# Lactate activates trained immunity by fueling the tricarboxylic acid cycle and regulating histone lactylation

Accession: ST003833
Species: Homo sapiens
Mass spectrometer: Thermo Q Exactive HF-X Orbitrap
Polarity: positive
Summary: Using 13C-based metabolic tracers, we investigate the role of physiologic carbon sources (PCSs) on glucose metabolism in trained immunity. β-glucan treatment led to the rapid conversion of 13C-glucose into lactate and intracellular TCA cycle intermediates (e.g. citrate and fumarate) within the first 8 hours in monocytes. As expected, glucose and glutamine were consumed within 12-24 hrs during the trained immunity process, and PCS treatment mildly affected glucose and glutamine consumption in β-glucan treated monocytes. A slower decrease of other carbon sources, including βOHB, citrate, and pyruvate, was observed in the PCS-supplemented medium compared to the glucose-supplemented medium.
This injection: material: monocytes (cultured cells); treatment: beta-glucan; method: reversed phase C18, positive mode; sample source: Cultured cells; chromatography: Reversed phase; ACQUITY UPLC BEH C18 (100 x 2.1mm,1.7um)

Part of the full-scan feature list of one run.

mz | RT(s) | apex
429.2243 | 509 | 2.8e4
638.2530 | 509 | 2.7e4
584.3561 | 509 | 1.9e4
506.2665 | 509 | 1.9e4
602.2463 | 509 | 1.8e4
637.2442 | 509 | 1.7e4
596.2056 | 509 | 1.6e4
431.3149 | 509 | 1.4e4
614.2014 | 509 | 1.4e4
407.2553 | 509 | 1.3e4
525.1987 | 509 | 1.3e4
461.3117 | 509 | 1.1e4
503.1485 | 511 | 1.1e5
394.2923 | 511 | 6.9e4
398.2895 | 511 | 4.9e4
525.1304 | 511 | 3.1e4
404.2785 | 511 | 2.9e4
439.2546 | 511 | 1.8e4
578.3459 | 511 | 1.8e4
446.3987 | 511 | 1.7e4
636.3052 | 513 | 1.4e5
429.2606 | 513 | 8.6e4
428.3365 | 513 | 8.1e4
417.1796 | 513 | 7.6e4
413.3482 | 513 | 7.3e4
594.2590 | 513 | 5.9e4
412.2244 | 513 | 4.8e4
570.2821 | 513 | 4.7e4
508.3032 | 513 | 4.3e4
427.2449 | 513 | 3.8e4
455.2401 | 513 | 1.7e4
421.2109 | 513 | 1.3e4
641.2587 | 513 | 1.1e4
406.2946 | 514 | 1.7e5
512.3346 | 514 | 1.5e5
494.2799 | 514 | 1.4e5
399.1927 | 514 | 1.2e5
417.1565 | 514 | 7.2e4
393.1568 | 514 | 6.4e4
450.3209 | 514 | 5.4e4
415.1566 | 514 | 4.9e4
432.3103 | 514 | 4.4e4
414.2998 | 514 | 3.4e4
399.1840 | 514 | 3.2e4
391.1564 | 514 | 3.1e4
405.2006 | 514 | 1.9e4
420.3306 | 514 | 1.5e4
414.1594 | 514 | 1.4e4
462.3418 | 514 | 1.3e4
579.2578 | 514 | 1.2e4
432.3315 | 516 | 7.6e4
409.3420 | 516 | 4.0e4
452.3567 | 516 | 1.2e4
634.3152 | 516 | 9.3e3
411.3578 | 518 | 1.6e5
438.3190 | 518 | 8.6e4
420.3078 | 518 | 7.5e4
494.2877 | 518 | 6.4e4
501.2974 | 518 | 2.9e4
410.1018 | 518 | 2.5e4
563.3189 | 518 | 1.4e4
554.3454 | 518 | 1.2e4
598.3133 | 519 | 1.1e5
496.3032 | 519 | 8.7e4
460.2822 | 519 | 6.9e4
556.2668 | 519 | 6.4e4
437.3481 | 519 | 5.8e4
568.2669 | 519 | 5.6e4
410.3262 | 519 | 4.6e4
637.3705 | 519 | 4.2e4
620.2912 | 519 | 3.9e4
410.2897 | 519 | 3.7e4
408.2316 | 519 | 3.3e4
444.3082 | 519 | 2.8e4
457.3303 | 519 | 2.4e4
480.2129 | 519 | 2.2e4
407.2763 | 519 | 1.8e4
479.3127 | 519 | 1.7e4
578.3096 | 519 | 1.6e4
433.2922 | 519 | 1.1e4
584.3694 | 519 | 1.0e4
406.2795 | 521 | 8.1e4
393.2609 | 521 | 6.7e4
464.2830 | 521 | 6.3e4
443.2402 | 521 | 5.7e4
404.2788 | 521 | 4.4e4
622.3711 | 521 | 2.7e4
433.2716 | 521 | 2.4e4
399.1773 | 521 | 1.9e4
617.2710 | 521 | 1.5e4
498.2249 | 521 | 1.2e4
580.3233 | 521 | 1.1e4
548.2972 | 521 | 1.1e4
644.3546 | 521 | 9.2e3
420.3471 | 523 | 9.9e4
562.3502 | 523 | 8.3e4
448.2517 | 523 | 7.1e4
559.3007 | 523 | 2.9e4
441.7202 | 523 | 2.3e4
395.1725 | 523 | 2.0e4
470.3250 | 524 | 1.7e5
560.2994 | 524 | 7.8e4
408.3097 | 524 | 6.7e4
494.3239 | 524 | 6.6e4
569.3083 | 524 | 4.5e4
440.3712 | 524 | 4.3e4
419.2766 | 524 | 3.6e4
519.3081 | 524 | 3.6e4
390.2976 | 524 | 3.5e4
635.2812 | 524 | 3.5e4
441.2613 | 524 | 3.1e4
486.3787 | 524 | 2.8e4
419.1721 | 524 | 2.6e4
401.2677 | 524 | 2.2e4
499.3033 | 524 | 1.9e4
457.2557 | 524 | 1.8e4
481.2923 | 524 | 1.7e4
546.3201 | 524 | 1.7e4
401.2081 | 524 | 1.7e4
496.1873 | 524 | 1.6e4
417.1717 | 524 | 1.5e4
587.3191 | 524 | 1.5e4
399.3463 | 524 | 1.4e4
429.2395 | 524 | 1.3e4
421.1683 | 524 | 1.2e4
521.2855 | 524 | 1.2e4
407.2178 | 524 | 1.1e4
401.1994 | 524 | 1.1e4
414.2691 | 524 | 1.0e4
499.1209 | 524 | 9.8e3
608.3331 | 525 | 1.7e5
602.3454 | 525 | 1.2e5
461.2638 | 525 | 6.7e4
616.3060 | 525 | 6.3e4
514.3948 | 525 | 6.2e4
413.2294 | 525 | 5.7e4
470.3683 | 525 | 5.1e4
624.3270 | 525 | 4.7e4
558.4211 | 525 | 4.2e4
537.3192 | 525 | 3.5e4
540.3662 | 525 | 3.1e4
425.2296 | 525 | 3.0e4
577.2772 | 525 | 2.7e4
638.2882 | 525 | 2.7e4
428.2479 | 525 | 1.9e4
439.2820 | 525 | 1.7e4
463.2817 | 525 | 1.7e4
393.2089 | 525 | 1.7e4
574.2599 | 525 | 1.6e4
609.3002 | 525 | 1.5e4
595.2888 | 525 | 1.3e4
515.3139 | 525 | 1.3e4
582.2809 | 525 | 1.2e4
409.2923 | 525 | 1.1e4
467.3218 | 525 | 9.3e3
399.2504 | 527 | 9.4e4
466.2928 | 527 | 7.4e4
455.3148 | 527 | 2.9e4
602.4479 | 527 | 2.9e4
488.2747 | 527 | 2.5e4
646.4731 | 527 | 2.3e4
416.2224 | 527 | 2.0e4
395.2409 | 527 | 1.9e4
570.3555 | 527 | 1.9e4
547.2647 | 527 | 1.7e4
421.2337 | 527 | 1.6e4
580.3014 | 528 | 1.6e5
619.2870 | 528 | 1.2e5
516.2724 | 528 | 1.0e5
518.2879 | 528 | 1.0e5
411.0937 | 528 | 8.9e4
490.2931 | 528 | 7.2e4
564.3667 | 528 | 6.1e4
390.3365 | 528 | 5.5e4
430.3523 | 528 | 5.3e4
588.3665 | 528 | 5.1e4
489.2615 | 528 | 3.0e4
420.3088 | 528 | 2.7e4
391.3400 | 528 | 2.5e4
612.3654 | 528 | 1.3e4
450.2736 | 528 | 1.0e4
623.4025 | 530 | 1.2e5
444.4046 | 530 | 1.1e5
556.3013 | 530 | 8.0e4
512.3350 | 530 | 4.0e4
396.7337 | 530 | 3.1e4
403.2387 | 530 | 1.6e4
643.2869 | 530 | 1.2e4
443.2766 | 530 | 1.2e4
645.3837 | 532 | 3.6e4
439.3631 | 532 | 3.2e4
586.3164 | 532 | 2.8e4
500.3044 | 532 | 2.7e4
482.2935 | 532 | 2.0e4
544.2685 | 532 | 1.3e4
566.3238 | 533 | 1.4e5
538.3507 | 533 | 1.4e5
637.4417 | 533 | 1.3e5
562.2538 | 533 | 9.5e4
462.2979 | 533 | 5.2e4
614.4466 | 533 | 4.2e4
522.3558 | 533 | 2.7e4
456.3683 | 533 | 2.1e4
438.3780 | 533 | 1.9e4
522.2863 | 533 | 1.7e4
392.1728 | 533 | 1.4e4
395.2227 | 533 | 1.4e4
451.2811 | 533 | 1.3e4
609.3384 | 535 | 1.2e5
496.3998 | 535 | 8.9e4
496.3035 | 535 | 7.2e4
485.2890 | 535 | 5.7e4
497.3052 | 535 | 5.1e4
481.2706 | 535 | 5.1e4
417.2615 | 535 | 5.0e4
507.2715 | 535 | 4.0e4
397.1459 | 535 | 1.9e4
444.2760 | 535 | 1.9e4
416.3526 | 535 | 1.1e4
482.3849 | 535 | 9.2e3
510.3190 | 537 | 1.3e5
441.3360 | 537 | 1.1e5
481.3285 | 537 | 1.0e5
410.3262 | 537 | 1.0e5
415.2817 | 537 | 9.6e4
494.3839 | 537 | 8.5e4
532.3015 | 537 | 6.9e4
516.3086 | 537 | 5.1e4
438.3571 | 537 | 4.3e4
459.3465 | 537 | 3.4e4
427.3370 | 537 | 3.0e4
431.3142 | 537 | 2.7e4
413.3241 | 537 | 2.0e4
416.7494 | 537 | 1.9e4
538.2904 | 537 | 1.8e4
409.2402 | 537 | 1.5e4
432.3682 | 537 | 1.3e4
411.2712 | 537 | 1.0e4
397.2345 | 539 | 1.5e5
401.1850 | 539 | 1.2e5
448.2901 | 539 | 1.1e5
392.2795 | 539 | 7.1e4
398.2269 | 539 | 5.7e4
523.2649 | 539 | 2.9e4
464.3139 | 539 | 1.3e4
390.2091 | 539 | 1.1e4
536.3353 | 540 | 1.4e5
399.1620 | 540 | 8.0e4
390.2999 | 540 | 7.8e4
435.3673 | 540 | 6.6e4
570.2826 | 540 | 5.3e4
457.3500 | 540 | 5.0e4
398.1644 | 540 | 4.1e4
400.3057 | 540 | 3.7e4
422.1545 | 540 | 3.4e4
450.2613 | 540 | 3.3e4
598.3507 | 540 | 3.3e4
480.2837 | 540 | 2.9e4
601.2772 | 540 | 2.2e4
469.3303 | 540 | 2.1e4
423.1441 | 540 | 1.7e4
479.3346 | 540 | 1.6e4
425.2845 | 540 | 1.5e4
421.1447 | 540 | 1.1e4
629.4561 | 541 | 1.2e5
444.3323 | 541 | 9.9e4
484.3845 | 541 | 9.8e4
398.1543 | 541 | 9.0e4
528.4111 | 541 | 8.9e4
440.3584 | 541 | 8.0e4
572.4369 | 541 | 6.5e4
456.2832 | 541 | 5.0e4
580.3035 | 541 | 4.2e4
396.3315 | 541 | 3.8e4
439.3200 | 541 | 3.7e4
399.1444 | 541 | 3.6e4
449.2867 | 541 | 3.1e4
615.1735 | 541 | 2.9e4
538.2570 | 541 | 2.1e4
445.3114 | 541 | 2.0e4
602.2844 | 541 | 1.8e4
578.2863 | 541 | 1.6e4
620.3315 | 541 | 1.5e4
490.3895 | 543 | 1.4e5
440.3734 | 543 | 1.2e5
464.3737 | 543 | 8.9e4
429.3003 | 543 | 4.2e4
474.3558 | 543 | 4.0e4
616.4628 | 543 | 3.9e4
479.3134 | 543 | 3.4e4
415.3205 | 543 | 2.9e4
417.3360 | 543 | 1.6e4
410.2663 | 543 | 1.3e4
476.3064 | 543 | 1.2e4
405.2990 | 543 | 1.1e4
447.2870 | 545 | 1.7e5
411.2504 | 545 | 1.2e5
436.3451 | 545 | 9.1e4
487.2798 | 545 | 7.7e4
465.2976 | 545 | 7.4e4
418.3528 | 545 | 7.3e4
392.3140 | 545 | 7.0e4
480.3088 | 545 | 5.4e4
403.1775 | 545 | 4.8e4
458.3843 | 545 | 2.1e4
405.1732 | 545 | 1.8e4
483.2878 | 545 | 1.7e4
391.2223 | 545 | 1.7e4
401.1773 | 545 | 1.5e4
520.3031 | 545 | 1.4e4
521.3110 | 545 | 1.3e4
399.3252 | 545 | 1.2e4
418.3677 | 545 | 1.2e4
521.2174 | 545 | 1.0e4
433.2107 | 545 | 1.0e4
496.8022 | 545 | 1.0e4
394.3292 | 547 | 1.0e5
413.2662 | 547 | 7.4e4
512.3060 | 547 | 1.9e4
494.2895 | 547 | 9.8e3
401.2831 | 548 | 1.2e5
522.2593 | 548 | 8.9e4
506.2645 | 548 | 4.0e4
406.7137 | 548 | 2.8e4
408.2505 | 548 | 2.4e4
399.2181 | 548 | 2.2e4
546.2593 | 550 | 1.3e5
544.3302 | 550 | 1.1e5
416.3732 | 550 | 8.1e4
498.2592 | 550 | 7.0e4
601.3351 | 550 | 5.8e4
512.2777 | 550 | 3.9e4
392.2794 | 550 | 3.5e4
583.4108 | 550 | 3.2e4
608.2937 | 550 | 3.1e4
423.2864 | 550 | 2.2e4
475.2975 | 550 | 2.0e4
506.3609 | 550 | 1.9e4
481.3115 | 550 | 1.6e4
407.2768 | 550 | 1.5e4
427.7721 | 550 | 1.5e4
484.3999 | 550 | 1.3e4
506.3239 | 552 | 1.6e5
623.3164 | 552 | 1.4e5
445.1201 | 552 | 8.1e4
420.3110 | 552 | 5.9e4
645.2986 | 552 | 1.4e4
629.5671 | 552 | 1.0e4
404.3269 | 554 | 8.1e4
586.4525 | 555 | 1.3e5
630.4763 | 555 | 1.2e5
538.3496 | 555 | 6.5e4
413.3230 | 557 | 1.7e5
580.3222 | 557 | 1.7e5
544.5692 | 557 | 1.6e5
552.3340 | 557 | 8.5e4
507.3277 | 557 | 8.0e4
550.4324 | 557 | 5.6e4
582.3178 | 558 | 1.3e5
556.3386 | 558 | 1.0e5
569.5827 | 560 | 1.4e5
544.1121 | 561 | 1.5e5
545.2089 | 561 | 1.0e5
606.3386 | 563 | 1.7e5
555.3230 | 563 | 1.6e5
551.7778 | 563 | 1.5e5
561.3966 | 563 | 1.5e5
570.7995 | 563 | 1.4e5
517.3114 | 564 | 9.7e4
474.3476 | 564 | 7.8e4
433.3165 | 564 | 5.9e4
395.2547 | 566 | 1.5e5
535.2989 | 567 | 1.7e5
510.2969 | 567 | 1.2e5
419.3157 | 567 | 1.0e5
406.7309 | 567 | 9.0e4
408.3675 | 567 | 4.0e4
559.8081 | 569 | 1.7e5
636.3491 | 569 | 1.2e5
451.3625 | 569 | 1.1e5
432.2793 | 569 | 3.7e4
540.2829 | 572 | 1.7e5
501.7771 | 573 | 8.8e4
494.7925 | 573 | 8.7e4
642.3602 | 573 | 8.3e4
522.3009 | 575 | 1.7e5
497.5385 | 575 | 7.4e4
426.3240 | 576 | 1.3e5
450.2026 | 576 | 1.0e5
455.3474 | 576 | 8.2e4
422.3833 | 576 | 8.1e4
616.3582 | 577 | 1.1e5
522.5675 | 579 | 1.7e5
628.3575 | 579 | 1.5e5
606.3394 | 579 | 1.4e5
477.2967 | 579 | 1.4e5
528.3637 | 579 | 1.3e5
576.3283 | 579 | 1.3e5
644.3530 | 579 | 1.2e5
626.3651 | 579 | 7.5e4
